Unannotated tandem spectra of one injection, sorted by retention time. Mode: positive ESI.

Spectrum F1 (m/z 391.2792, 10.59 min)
113.1483|26%
148.9527|87%
166.9720|20%
260.2786|4%
261.1463|23%
279.1000|100%
373.2022|19%

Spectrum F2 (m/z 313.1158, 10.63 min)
82.9938|29%
174.9640|22%
193.1648|9%
204.9772|9%
227.0667|5%
231.0914|3%
253.1899|12%
257.0030|100%
267.2554|3%
271.1907|8%
277.1847|3%
295.2487|14%

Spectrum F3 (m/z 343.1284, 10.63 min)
105.0320|100%
209.0926|4%
223.0717|6%
223.1087|2%
343.1251|23%

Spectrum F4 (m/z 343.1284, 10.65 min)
104.9788|38%
113.0589|2%
119.0568|3%
121.1201|2%
187.0275|3%
197.0777|2%
205.1409|3%
207.1384|9%
209.0542|20%
211.1931|5%
219.2224|3%
221.1102|22%
223.1102|100%
225.0987|6%
231.1558|8%
238.1790|2%
239.1954|3%
240.2189|19%
243.1392|14%
254.2038|3%
255.1717|2%
265.1705|2%
281.1205|3%
282.8260|5%
285.0800|3%
297.2003|11%
298.3453|5%
301.0613|2%
313.2489|5%
325.2110|54%
326.2923|3%

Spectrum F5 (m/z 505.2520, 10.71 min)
108.0429|37%
153.8430|2%
156.1765|3%
168.0578|3%
175.8984|2%
184.8864|5%
184.9916|5%
269.1228|3%
313.1077|4%
343.1267|6%
353.1814|10%
391.1391|6%
412.0401|4%
425.1642|13%
447.1990|100%

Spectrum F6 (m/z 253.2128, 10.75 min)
111.1284|8%
123.0477|3%
125.1192|3%
127.1641|2%
135.0686|4%
137.1826|4%
139.0923|2%
151.1148|6%
153.1745|2%
155.1019|3%
165.1548|3%
167.1548|3%
169.1025|5%
175.1609|4%
177.0810|3%
179.1739|9%
183.0728|2%
193.0340|21%
195.0894|17%
197.0920|15%
207.2358|12%
211.1256|20%
217.1294|37%
235.1763|100%
236.0747|4%

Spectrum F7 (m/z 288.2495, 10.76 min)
106.0848|100%
177.0648|3%
178.0682|10%
227.1969|38%
270.2386|4%
288.2490|21%

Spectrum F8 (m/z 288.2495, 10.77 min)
88.0128|15%
106.0678|100%
178.1132|8%
191.1377|2%
199.2486|3%
226.1757|2%
227.2141|36%
270.1837|21%
271.1825|12%

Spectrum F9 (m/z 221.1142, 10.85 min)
117.1185|4%
143.1062|7%
147.1717|2%
151.1396|9%
163.1009|3%
165.0214|100%
175.1361|14%
179.1918|3%
180.1601|4%
193.1112|67%
203.1006|27%
204.1702|2%

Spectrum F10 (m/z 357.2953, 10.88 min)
91.0530|7%
105.0321|21%
115.0374|15%
227.9222|8%
240.2282|4%
267.9640|34%
287.0027|3%
298.8427|4%
316.8536|100%
317.8575|4%
326.8491|22%
339.1331|3%

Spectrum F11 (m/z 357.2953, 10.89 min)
113.1453|7%
115.0343|28%
133.1157|20%
193.1021|2%
219.2307|4%
221.1958|2%
225.2511|4%
227.2398|14%
235.1405|6%
239.0809|5%
240.2103|4%
245.1449|100%
257.2203|2%
263.1509|11%
269.0589|5%
272.2094|2%
273.2033|2%
283.1046|5%
285.3151|3%
296.9776|4%
299.7286|5%
301.1431|3%
311.2494|9%
313.0362|5%
315.1002|6%
315.8914|2%
339.2207|58%
340.2621|11%
341.1091|15%

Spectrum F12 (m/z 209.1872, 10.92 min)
109.1177|9%
125.0247|8%
131.0676|2%
133.0958|6%
139.0809|5%
149.0756|15%
151.1874|22%
153.1714|28%
159.1809|3%
163.1362|21%
165.0816|5%
167.1395|17%
168.0977|3%
173.1134|4%
177.1317|2%
179.1602|5%
182.0032|2%
191.1701|100%
192.9694|4%

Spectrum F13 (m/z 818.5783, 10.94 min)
369.3320|3%
395.3376|3%
534.4446|3%
546.2688|2%
601.6272|3%
615.5070|4%
628.4891|3%
633.7216|100%
635.2647|3%
639.2888|3%
646.5266|3%
729.4136|10%
731.5472|13%
734.5421|2%
771.8118|3%
783.3649|10%
789.5983|4%
800.2686|7%
801.5090|52%
802.2074|2%
808.7908|2%

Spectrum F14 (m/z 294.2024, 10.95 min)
110.9424|8%
128.9506|12%
148.9284|12%
159.1955|10%
200.0571|11%
203.0313|11%
217.0977|16%
221.1148|18%
227.9217|100%
229.9204|95%
237.9171|32%
238.1386|12%
239.9155|21%
253.9195|60%
267.9361|13%
276.2309|16%

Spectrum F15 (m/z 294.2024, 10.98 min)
168.0395|4%
173.1903|2%
177.0558|5%
179.9549|2%
194.2382|5%
208.2186|4%
209.0230|13%
221.1366|12%
222.0351|8%
224.1725|8%
226.1879|4%
234.0191|13%
235.0366|14%
236.1815|9%
237.2145|4%
238.2769|18%
240.1994|2%
253.9611|5%
258.1823|6%
266.1547|17%
276.2215|100%
277.1935|96%
290.0335|2%

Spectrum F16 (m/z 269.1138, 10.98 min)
95.0844|1%
107.0844|1%
109.0996|1%
121.0995|1%
123.1152|1%
128.9518|1%
135.1148|1%
179.0329|2%
181.0309|1%
191.0209|1%
211.9092|2%
227.9217|2%
228.9256|2%
229.9202|28%
233.1867|1%
239.9155|7%
251.1971|3%
269.1132|100%

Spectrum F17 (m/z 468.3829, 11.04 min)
100.1107|100%
118.0858|2%
128.9516|2%
133.0840|41%
177.1095|8%
184.0697|6%
239.1409|3%
253.3123|2%

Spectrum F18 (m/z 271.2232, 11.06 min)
128.9512|4%
168.0043|16%
179.0026|3%
181.0306|12%
193.0181|5%
213.9069|7%
229.9193|15%
230.9243|13%
231.9182|100%
239.9158|3%
240.2288|4%
240.9195|3%
241.9138|24%
242.1105|2%
253.1563|5%
254.1087|6%

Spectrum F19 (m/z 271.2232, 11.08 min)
85.1164|5%
111.1048|3%
129.0195|13%
146.9815|5%
151.1942|7%
157.1770|9%
159.0657|13%
170.0922|14%
173.1920|5%
181.1018|10%
186.0428|8%
189.1794|8%
201.0628|13%
205.2204|5%
208.1486|4%
211.0904|10%
215.1242|26%
225.1619|22%
226.2337|7%
227.0621|13%
229.2468|23%
230.0749|5%
235.2260|24%
236.2263|7%
239.2726|8%
243.2169|30%
253.1547|100%
254.1344|24%

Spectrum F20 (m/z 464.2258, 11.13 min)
129.1374|19%
171.1352|100%
266.1449|21%
309.8196|19%
358.6606|19%
425.9124|24%
433.1371|22%

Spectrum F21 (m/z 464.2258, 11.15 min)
147.0812|3%
181.9383|4%
192.0064|2%
215.2065|2%
247.1894|5%
282.1000|3%
285.9389|3%
301.0212|3%
322.2141|2%
344.4283|5%
345.0487|6%
349.1853|4%
367.3532|5%
371.3710|5%
376.0958|5%
379.0306|9%
396.7869|5%
401.1856|4%
404.0014|8%
404.9159|4%
405.9162|10%
407.1901|14%
408.2860|16%
409.2072|3%
410.4400|3%
411.2342|4%
420.0281|12%
421.8949|2%
428.3096|3%
429.1873|3%
433.2041|6%
441.7982|3%
446.2970|34%
447.2807|100%
449.3128|3%
455.2114|13%

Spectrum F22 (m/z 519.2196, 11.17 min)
233.0613|10%
369.1864|3%
451.1271|52%
452.0853|3%
462.1980|2%
463.1706|100%
464.1732|3%
500.7189|2%
501.5000|6%
510.4308|2%

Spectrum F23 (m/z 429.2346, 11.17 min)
98.9828|100%
149.0427|3%
208.9498|24%
341.0128|4%
359.0220|7%
361.9561|3%
370.9572|2%
371.9524|3%

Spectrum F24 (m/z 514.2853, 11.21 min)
128.0038|22%
146.0283|57%
154.0589|2%
202.1782|2%
221.0919|2%
245.8388|3%
264.1915|2%
271.0702|4%
334.8857|2%
343.0522|2%
352.0680|4%
401.3610|3%
413.7297|4%
417.0362|5%
424.2890|2%
429.0759|3%
429.8612|2%
443.2197|4%
451.3069|4%
454.0250|5%
455.1783|8%
456.1927|5%
468.5440|4%
470.0604|8%
471.2419|5%
472.3017|8%
473.1537|4%
478.0713|9%
478.9117|4%
487.0249|2%
496.3130|62%
497.3578|100%
498.1555|6%

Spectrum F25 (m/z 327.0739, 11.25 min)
105.0847|21%
129.0773|5%
133.1149|4%
152.0603|3%
162.0488|5%
170.2200|2%
171.1490|4%
175.0076|12%
177.1750|5%
183.1350|5%
193.1328|10%
205.1714|17%
207.0912|96%
214.9580|4%
216.2730|6%
217.1873|3%
221.1411|5%
223.1035|26%
231.0245|3%
233.0610|6%
235.1727|3%
237.1218|3%
251.0158|100%
253.1974|7%
264.2888|2%
267.1502|14%
269.2459|5%
271.2034|3%
281.1517|4%
285.0324|7%
291.1771|6%
295.1807|5%
299.2180|3%
309.2397|43%
318.2483|10%

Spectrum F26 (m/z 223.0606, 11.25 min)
105.0322|16%
131.0473|1%
145.0628|4%
164.9553|2%
205.0982|2%
207.0293|40%
209.0086|26%
210.9877|1%
223.0607|100%

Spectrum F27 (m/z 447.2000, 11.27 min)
141.8882|1%
149.0217|1%
165.0282|2%
179.0327|2%
182.8428|1%
217.0945|3%
241.0598|1%
268.1140|1%
297.1202|3%
318.8530|2%
353.1823|25%
356.8948|2%
358.8930|5%
378.3764|1%
391.1355|15%
402.2902|1%
407.7827|10%
417.7766|2%
447.1995|100%

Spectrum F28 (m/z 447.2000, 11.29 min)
158.9249|2%
252.2029|2%
253.2950|2%
275.1047|3%
289.1241|12%
297.1956|3%
307.2174|13%
325.2021|3%
327.3193|6%
335.0585|2%
352.2359|3%
353.2826|65%
354.2533|3%
358.8589|2%
362.0109|3%
362.8557|6%
383.9375|6%
386.9877|17%
387.8307|3%
391.1895|100%
403.1547|7%
403.9651|2%
405.7849|5%
415.2357|4%
429.2419|28%
430.4355|6%
431.1994|21%
437.9422|3%

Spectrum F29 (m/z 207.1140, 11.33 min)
91.0531|10%
129.0682|48%
164.9279|2%
178.0752|4%
179.0827|4%
207.1138|100%

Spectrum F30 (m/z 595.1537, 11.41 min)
407.0284|5%
509.1622|3%
535.0762|2%
537.3117|7%
539.0800|100%
540.1774|3%
565.1842|23%
576.6254|3%
577.4139|5%
578.4047|3%

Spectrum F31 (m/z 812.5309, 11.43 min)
207.8958|74%
374.3369|3%
454.3631|7%
496.1131|3%
528.3367|2%
530.3916|6%
539.6172|2%
548.4128|3%
605.5822|68%
627.5463|88%
628.2633|4%
645.5570|6%
676.6185|2%
714.6058|42%
725.5515|100%
726.1995|3%
768.2148|3%
794.5901|17%

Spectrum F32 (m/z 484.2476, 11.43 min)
99.0790|4%
153.0885|5%
155.1043|7%
225.1086|100%
395.2002|20%

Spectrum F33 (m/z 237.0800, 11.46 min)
105.0321|3%
116.9664|100%
117.0682|3%
134.9766|11%
152.9869|3%
195.0330|63%
227.9219|3%

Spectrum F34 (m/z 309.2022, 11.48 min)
91.0530|5%
105.0683|5%
115.0373|30%
117.0681|4%
121.0994|3%
133.0991|4%
161.0571|6%
161.0939|3%
165.0520|9%
175.1088|4%
179.1037|3%
193.1191|12%
197.0773|6%
203.1033|5%
205.0979|9%
217.0975|4%
218.1055|3%
221.1136|98%
231.1132|12%
235.1079|3%
245.0926|4%
245.1292|4%
247.1081|6%
249.1802|3%
253.1395|100%
273.1231|22%
277.1758|5%
291.1331|5%
309.2007|37%

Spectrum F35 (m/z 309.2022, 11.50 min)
115.0576|7%
117.1404|3%
161.0746|3%
193.1289|5%
199.1262|3%
205.0487|4%
217.1133|2%
221.1259|43%
231.0978|15%
235.1488|2%
247.1068|3%
249.1453|5%
253.0875|100%
263.2524|7%
273.1154|8%
277.1293|44%
281.2144|4%
291.2227|29%
292.1992|2%

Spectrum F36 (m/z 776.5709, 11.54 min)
221.0434|2%
265.1078|3%
267.8000|2%
301.2242|4%
339.2715|4%
340.4182|3%
379.0363|2%
437.1542|3%
455.0444|4%
472.2587|4%
486.0378|3%
526.2081|4%
530.2408|6%
551.2522|5%
554.2206|3%
558.3400|3%
591.5461|100%
592.2703|18%
602.7483|8%
647.4575|6%
649.0470|6%
678.6035|11%
710.0989|3%
713.2998|3%
715.7733|7%
732.2950|6%
739.8569|2%
741.4470|4%
745.6086|2%
758.2428|15%
759.4644|17%

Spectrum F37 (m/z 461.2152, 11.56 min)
297.2838|4%
349.1783|4%
353.1641|87%
401.1057|4%
405.1209|100%
406.1956|7%
420.1048|2%
443.1608|14%
444.2245|4%

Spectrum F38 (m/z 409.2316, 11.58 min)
187.1171|38%
227.1546|4%
245.1493|5%
323.7733|2%
345.3140|3%
349.1082|2%
351.0834|2%
353.2383|3%
363.2070|41%
364.3499|2%
373.1725|8%
390.1784|4%
391.2363|100%
392.1667|5%

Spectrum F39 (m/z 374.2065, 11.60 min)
91.0530|54%
105.0319|4%
119.0839|88%
169.8697|3%
179.1794|3%
200.1428|5%
209.0918|6%
254.2442|24%
256.2624|3%
261.1032|3%
282.2746|100%
292.2039|4%

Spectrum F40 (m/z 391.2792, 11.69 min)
71.0891|5%
113.0457|28%
148.9300|89%
166.9338|20%
260.9752|30%
279.0926|100%
331.2176|2%
373.2976|9%

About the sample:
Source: Homo sapiens
MS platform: LTQ Orbitrap Velos
Extract: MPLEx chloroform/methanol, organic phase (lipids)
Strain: Calu-3
Treatment: pandemic H1N1 influenza virus (Cal04)
Method: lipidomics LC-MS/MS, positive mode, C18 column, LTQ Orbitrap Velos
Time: 48 h
Material: cultured lung cells, lipid extract
Title: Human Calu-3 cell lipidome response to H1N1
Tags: omics, lipidomics, H7N9
